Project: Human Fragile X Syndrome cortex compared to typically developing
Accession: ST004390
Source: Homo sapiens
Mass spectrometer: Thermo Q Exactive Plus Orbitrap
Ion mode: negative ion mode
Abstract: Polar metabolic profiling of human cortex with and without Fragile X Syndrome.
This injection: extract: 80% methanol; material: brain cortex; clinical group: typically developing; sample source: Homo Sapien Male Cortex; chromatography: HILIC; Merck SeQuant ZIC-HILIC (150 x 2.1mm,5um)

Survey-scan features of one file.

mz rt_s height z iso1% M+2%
973.878 395 1.5e5 - - -
107.035 395 1.1e5 - - -
213.000 395 1.1e5 - - -
74.992 395 7.3e4 - - -
143.045 395 6.8e4 - - -
249.055 395 6.3e4 - - -
258.182 395 6.2e4 1 23 -
113.034 395 5.0e4 - - -
173.117 395 4.6e4 - - -
213.143 395 4.1e4 - - -
228.974 395 3.5e4 - - -
154.086 397 8.0e4 - - -
303.060 397 7.5e4 - - -
232.082 397 7.0e4 - - -
228.993 397 5.0e4 - - -
463.203 397 4.9e4 1 42 -
123.901 397 4.1e4 - - -
206.163 397 4.0e4 - - -
414.127 397 3.9e4 - - -
170.082 397 3.0e4 - - -
238.039 397 3.0e4 - - -
491.234 397 3.0e4 - - -
931.496 398 5.1e4 - - -
261.720 398 3.0e4 - - -
308.099 399 4.6e4 - - -
173.056 400 1.2e5 - - -
116.066 400 7.6e4 - - -
236.060 400 6.5e4 - - -
341.016 400 6.5e4 1 12 -
417.182 400 3.7e4 - - -
362.114 400 3.6e4 - - -
89.028 400 3.3e4 - - -
388.094 400 3.2e4 - - -
150.964 401 8.0e4 - - -
78.958 401 7.9e4 - - -
225.099 401 7.6e4 - - -
327.011 401 6.9e4 - - -
188.981 401 6.1e4 - - -
137.060 401 4.4e4 - - -
133.015 401 4.0e4 - - -
89.032 401 3.8e4 - - -
345.023 401 3.8e4 - - -
114.018 401 2.9e4 - - -
347.024 401 8.4e4 - - -
141.066 403 6.0e4 - - -
191.005 403 5.3e4 - - -
374.086 403 4.3e4 1 9 -
151.030 404 2.6e5 - - -
185.056 404 2.5e5 - - -
305.029 404 1.3e5 - - -
151.006 404 9.7e4 - - -
477.218 404 5.3e4 1 37 -
81.044 404 4.3e4 - - -
109.022 404 3.9e4 - - -
149.060 404 3.0e4 - - -
103.039 406 2.6e5 - - -
279.099 406 1.6e5 1 16 -
214.021 406 5.4e4 - - -
228.051 406 5.4e4 - - -
103.998 406 4.7e4 - - -
93.016 406 4.3e4 - - -
293.997 406 4.1e4 - - -
139.006 406 3.9e4 - - -
155.107 406 3.3e4 - - -
917.982 406 3.3e4 - - -
288.059 406 3.1e4 - - -
389.158 406 3.0e4 - - -
294.994 407 1.6e5 - - -
85.028 407 1.5e5 - - -
157.050 407 3.4e4 - - -
227.103 408 3.3e5 - - -
372.971 408 8.8e4 - - -
261.088 408 6.0e4 - - -
189.076 408 3.7e4 - - -
376.064 408 3.6e4 - - -
219.098 410 3.6e5 - - -
121.028 410 2.9e5 - - -
151.019 410 2.1e5 - - -
151.020 410 1.7e5 - - -
148.043 410 6.1e4 - - -
150.965 410 5.4e4 - - -
354.082 410 1.2e5 - - -
89.020 411 1.3e5 - - -
116.927 411 6.5e4 - - -
121.051 411 4.2e4 - - -
228.033 411 4.1e4 - - -
228.107 411 4.0e4 - - -
88.996 411 3.9e4 - - -
194.905 411 3.7e4 - - -
215.092 411 3.5e4 - - -
267.097 411 3.3e4 - - -
150.066 411 3.0e4 - - -
172.046 411 3.0e4 - - -
141.000 413 6.2e4 - - -
192.023 413 5.4e4 - - -
189.131 413 5.1e4 - - -
151.007 413 4.4e4 - - -
130.050 413 3.2e4 - - -
374.077 413 6.3e4 1 10 -
289.032 413 5.2e4 - - -
145.061 414 3.6e5 - - -
121.028 414 3.1e5 - - -
187.108 414 1.9e5 - - -
255.110 414 1.8e5 - - -
285.073 414 1.8e5 - - -
186.076 414 1.1e5 - - -
152.001 414 6.2e4 - - -
150.055 414 5.8e4 - - -
317.100 414 4.9e4 - - -
283.030 414 3.9e4 - - -
427.086 414 3.4e4 1 34 -
208.934 414 3.4e4 - - -
327.402 414 3.1e4 - - -
118.050 414 3.1e4 - - -
317.112 414 3.1e4 - - -
168.077 416 1.9e5 - - -
170.996 416 1.9e5 - - -
215.032 416 1.4e5 - - -
300.040 416 1.2e5 - - -
138.022 416 4.9e4 - - -
186.114 416 4.2e4 - - -
931.997 416 3.1e4 - - -
291.121 416 6.6e4 - - -
163.039 417 2.7e5 - - -
405.105 417 1.9e5 1 19 -
586.180 417 1.1e5 - - -
150.022 417 6.5e4 - - -
336.899 417 6.1e4 1 15 -
220.101 417 4.1e4 - - -
266.125 417 3.9e4 - - -
453.211 417 3.7e4 - - -
220.179 417 3.5e4 - - -
232.028 417 3.5e4 - - -
217.119 417 3.2e4 - - -
391.155 417 2.3e5 1 17 4
355.033 417 1.0e5 - - -
406.902 417 5.3e4 1 16 -
142.998 418 2.5e5 - - -
228.099 418 1.8e5 1 11 -
218.022 418 8.7e4 - - -
181.063 418 6.8e4 - - -
207.996 418 6.3e4 - - -
470.201 418 4.5e4 1 19 -
219.013 418 4.1e4 - - -
276.120 418 3.6e4 - - -
413.999 418 3.6e4 - - -
242.103 418 3.3e4 - - -
421.079 419 7.0e4 1 21 -
315.002 419 4.0e4 - - -
296.991 419 3.9e4 - - -
253.019 419 2.9e4 - - -
332.135 420 3.1e5 1 15 -
399.097 420 2.9e5 1 20 7
255.035 420 2.4e5 - - -
208.992 420 2.2e5 - - -
87.007 420 2.1e5 - - -
152.064 420 2.0e5 - - -
211.083 420 2.0e5 - - -
119.049 420 1.7e5 - - -
216.033 420 1.4e5 - - -
332.016 420 1.3e5 - - -
351.074 420 1.2e5 1 11 -
286.971 420 1.2e5 - - -
237.024 420 6.8e4 1 23 -
144.066 420 5.8e4 - - -
373.173 420 4.8e4 - - -
382.099 420 4.8e4 - - -
220.046 420 4.7e4 - - -
335.009 420 4.6e4 - - -
594.212 420 4.1e4 - - -
392.979 420 3.6e4 - - -
110.975 420 3.6e4 - - -
277.086 420 3.5e4 - - -
126.091 420 3.3e4 - - -
340.122 420 3.3e4 1 25 -
587.183 420 3.2e4 - - -
316.151 420 3.2e4 - - -
215.056 420 2.9e4 - - -
232.924 420 1.2e5 - - -
446.098 420 8.8e4 - - -
302.136 420 6.3e4 1 11 -
486.233 420 5.5e4 - - -
254.039 420 5.3e4 - - -
101.023 421 3.4e5 - - -
283.078 421 1.1e5 - - -
219.031 421 7.5e4 - - -
564.184 421 7.5e4 - - -
177.057 421 6.8e4 - - -
249.079 421 6.2e4 - - -
110.999 421 5.5e4 - - -
203.051 421 5.5e4 - - -
380.137 421 5.1e4 1 23 -
113.034 421 4.9e4 - - -
82.040 421 4.1e4 - - -
337.095 421 3.4e4 - - -
157.050 421 3.3e4 - - -
276.055 422 6.1e4 - - -
493.067 422 2.9e4 - - -
310.119 423 3.7e5 - - -
131.045 423 2.7e5 - - -
309.100 423 1.7e5 - - -
71.012 423 1.4e5 - - -
402.160 423 1.2e5 - - -
242.042 423 7.8e4 - - -
154.061 423 7.5e4 - - -
410.990 423 7.0e4 1 26 12
107.049 423 6.8e4 - - -
196.028 423 5.7e4 - - -
356.028 423 5.2e4 - - -
180.077 423 4.9e4 - - -
354.117 423 4.7e4 - - -
443.122 423 4.7e4 - - -
304.981 423 4.7e4 - - -
237.088 423 4.4e4 - - -
425.100 423 4.4e4 - - -
308.104 423 4.2e4 - - -
245.125 423 4.1e4 - - -
359.158 423 3.6e4 - - -
166.017 423 3.6e4 - - -
486.125 423 3.5e4 1 25 -
334.054 423 3.4e4 - - -
364.119 423 3.3e4 - - -
153.064 423 3.3e4 - - -
201.124 423 3.2e4 - - -
299.136 423 3.1e4 - - -
341.172 423 3.3e5 1 17 -
369.099 424 2.6e5 1 14 7
242.115 424 1.4e5 - - -
84.044 424 1.4e5 - - -
193.017 424 9.2e4 - - -
119.034 424 9.0e4 - - -
251.115 424 6.6e4 1 9 -
220.082 424 4.7e4 - - -
543.169 424 3.7e4 - - -
246.110 426 3.3e5 - - -
177.040 426 3.2e5 1 11 -
202.083 426 1.5e5 - - -
282.121 426 1.1e5 - - -
544.228 426 9.6e4 - - -
396.009 426 8.2e4 - - -
332.147 426 7.1e4 - - -
133.049 426 6.0e4 - - -
200.056 426 3.7e4 - - -
126.055 426 3.5e4 - - -
378.128 426 3.3e4 - - -
149.060 426 3.3e4 - - -
224.056 426 3.1e4 - - -
346.162 426 3.1e4 - - -
256.059 426 1.9e5 - - -
121.028 427 3.1e5 - - -
87.007 427 2.2e5 - - -
199.108 427 2.0e5 1 13 18
443.135 427 1.0e5 1 24 -
190.071 427 8.8e4 - - -
187.037 427 5.9e4 - - -
304.080 427 4.6e4 - - -
363.154 427 4.3e4 - - -
349.038 427 3.3e4 - - -
159.077 427 3.0e4 - - -
120.011 427 2.9e4 - - -
258.110 427 5.7e4 - - -
173.042 429 6.4e4 - - -
396.162 429 6.3e4 - - -
176.075 429 6.1e4 - - -
206.030 429 4.5e4 - - -
174.954 429 3.9e4 - - -
414.071 429 3.5e4 - - -
420.174 429 3.4e4 - - -
931.998 429 3.1e4 - - -
326.062 429 2.9e4 - - -
258.056 429 6.6e4 - - -
294.088 430 2.3e5 - - -
222.098 430 1.6e5 - - -
369.121 430 5.9e4 - - -
292.085 430 5.5e4 - - -
367.126 430 4.2e4 - - -
160.097 430 4.1e4 - - -
203.092 430 3.7e4 - - -
213.143 430 3.5e4 - - -
186.114 430 3.4e4 - - -
326.110 430 3.1e4 - - -
339.110 430 1.4e5 1 15 -
241.094 431 3.4e5 1 11 -
392.168 431 6.0e4 - - -
173.957 431 5.2e4 - - -
154.946 433 2.5e5 - - -
146.081 433 5.9e4 - - -
338.114 433 3.9e4 - - -
132.029 434 2.3e5 - - -
135.033 434 1.7e5 - - -
205.028 434 1.1e5 - - -
89.020 434 1.0e5 - - -
114.018 434 5.4e4 - - -
236.077 434 4.0e4 - - -
275.136 434 3.8e4 - - -
141.016 434 3.2e4 - - -
118.050 434 3.1e4 - - -
356.120 436 2.9e5 - - -
173.092 436 1.3e5 - - -
132.056 436 8.6e4 - - -
83.024 436 8.3e4 - - -
696.145 436 5.0e4 - - -
123.055 436 3.8e4 - - -
121.076 436 3.2e4 - - -
81.044 436 3.0e4 - - -
107.035 437 1.4e5 - - -
164.038 437 1.4e5 - - -
77.968 437 7.0e4 - - -
120.056 437 5.0e4 - - -
91.029 437 4.9e4 - - -
175.061 437 4.1e4 - - -
121.050 437 3.7e4 - - -
168.049 437 3.3e4 - - -
357.124 439 4.2e4 - - -
100.984 439 4.0e4 - - -
308.995 439 3.6e4 - - -
201.087 440 1.4e5 - - -
167.011 440 7.3e4 - - -
293.049 440 5.0e4 - - -
89.014 440 4.9e4 - - -
199.054 440 4.9e4 - - -
299.014 440 3.0e4 - - -
277.032 440 1.7e5 1 15 -
279.053 441 2.8e5 - - -
253.093 441 8.2e4 - - -
327.057 441 7.7e4 1 24 -
103.058 441 3.3e4 - - -
664.118 443 3.3e5 1 25 6
135.034 443 1.1e5 - - -
278.057 443 8.2e4 1 19 39
293.069 443 5.9e4 1 9 -
135.080 443 4.1e4 - - -
331.555 443 3.3e4 - - -
122.966 443 3.2e4 - - -
170.081 443 3.1e4 - - -
572.081 443 2.4e5 - - -
316.981 443 1.7e5 1 14 -
324.083 443 1.6e5 - - -
114.055 444 3.5e5 - - -
111.019 444 1.6e5 - - -
95.979 444 1.5e5 - - -
152.995 444 1.3e5 - - -
238.007 444 1.2e5 - - -
167.026 444 1.1e5 - - -
96.976 444 1.0e5 - - -
135.024 444 9.1e4 - - -
74.992 444 9.0e4 - - -
361.007 444 8.9e4 - - -
287.052 444 8.8e4 - - -
333.995 444 3.7e4 - - -
167.007 444 3.3e4 - - -
394.958 445 3.5e4 - - -
103.039 446 2.0e5 - - -
315.094 446 7.0e4 - - -
244.167 446 5.9e4 - - -
315.985 446 4.9e4 - - -
378.097 446 1.3e5 1 18 -
325.040 446 5.8e4 1 12 -
322.083 447 3.6e5 - - -
367.105 447 2.5e5 1 15 -
334.992 447 1.3e5 1 13 5
283.030 447 7.5e4 - - -
135.044 447 4.2e4 - - -
325.085 447 3.7e4 - - -
304.062 447 3.5e4 - - -
401.079 447 3.5e4 - - -
245.060 448 4.9e4 - - -
573.084 448 4.7e4 - - -
189.002 449 3.6e5 - - -
167.013 449 1.3e5 - - -
167.027 449 1.3e5 - - -
124.014 449 1.2e5 - - -
267.025 449 9.3e4 - - -
158.045 449 8.1e4 - - -
346.056 449 6.7e4 1 16 -
263.071 449 6.3e4 - - -
198.954 449 4.6e4 - - -
379.013 449 3.9e4 - - -
305.045 449 3.2e4 - - -
332.125 449 3.2e4 - - -
358.035 449 4.4e4 - - -
366.109 450 6.5e4 - - -
193.071 450 3.8e4 - - -
155.107 450 3.7e4 - - -
121.028 452 3.0e5 - - -
211.001 452 1.5e5 - - -
207.000 452 6.2e4 - - -
133.991 452 3.5e4 - - -
435.054 452 1.0e5 1 13 -
361.059 452 3.6e4 - - -
357.032 453 3.3e5 - - -
168.017 453 2.9e5 - - -
87.007 453 1.6e5 - - -
268.105 453 4.9e4 - - -
110.975 453 4.2e4 - - -
250.987 453 3.4e4 - - -
124.039 453 3.2e4 - - -
301.043 453 3.0e4 - - -
190.006 453 3.0e4 - - -
359.048 453 6.4e4 - - -
